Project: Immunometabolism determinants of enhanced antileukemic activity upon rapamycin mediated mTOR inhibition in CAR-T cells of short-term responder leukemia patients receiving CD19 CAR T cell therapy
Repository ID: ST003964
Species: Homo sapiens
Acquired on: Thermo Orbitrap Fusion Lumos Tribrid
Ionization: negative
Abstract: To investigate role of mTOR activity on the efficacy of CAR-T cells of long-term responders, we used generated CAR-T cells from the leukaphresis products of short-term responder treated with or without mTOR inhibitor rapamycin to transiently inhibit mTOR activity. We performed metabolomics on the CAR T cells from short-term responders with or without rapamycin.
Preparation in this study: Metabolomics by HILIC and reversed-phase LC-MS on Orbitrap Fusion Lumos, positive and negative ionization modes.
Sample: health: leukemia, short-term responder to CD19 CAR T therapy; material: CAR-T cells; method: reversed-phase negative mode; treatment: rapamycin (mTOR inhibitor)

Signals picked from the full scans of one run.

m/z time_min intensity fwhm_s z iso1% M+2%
295.002 2.24 2.9e5 6 - - -
119.032 2.24 2.5e5 6 - - -
264.072 2.24 2.5e5 6 - - -
118.026 2.24 9.6e4 3 - - -
247.906 2.25 6.2e5 9 - - -
121.050 2.25 6.1e5 6 1 7 8
121.053 2.25 1.9e5 7 - - -
261.972 2.25 1.2e5 9 - - -
279.891 2.25 1.1e5 8 - - -
264.960 2.25 7.5e4 9 - - -
228.977 2.26 6.6e5 10 - - -
197.808 2.26 5.7e5 23 - - -
195.811 2.26 4.3e5 23 - - -
199.805 2.26 3.1e5 21 - - -
363.995 2.26 2.0e5 9 1 10 -
412.936 2.26 1.5e5 9 - - -
153.869 2.26 1.4e5 18 - - -
291.983 2.26 1.1e5 5 - - -
249.903 2.26 1.1e5 9 - - -
218.948 2.26 1.0e5 10 - - -
261.053 2.26 9.5e4 5 1 26 -
302.052 2.26 9.1e4 8 - - -
155.866 2.26 7.5e4 18 - - -
117.019 2.26 5.0e5 5 - - -
114.934 2.26 2.6e5 63 - - -
237.972 2.26 2.5e5 10 - - -
315.949 2.26 2.5e5 11 - - -
266.970 2.26 1.7e5 10 1 27 -
189.019 2.26 9.4e4 10 - - -
382.895 2.28 2.0e5 5 1 12 -
333.955 2.28 1.3e5 5 - - -
305.921 2.28 1.1e5 11 - - -
211.014 2.28 2.5e5 5 - - -
320.062 2.28 1.7e5 8 1 16 -
341.133 2.29 6.6e5 5 1 13 4
257.819 2.29 2.3e5 6 - - -
255.822 2.29 2.1e5 7 - - -
259.816 2.29 8.6e4 5 - - -
363.115 2.30 9.5e4 6 - - -
261.851 2.33 3.2e5 53 - - -
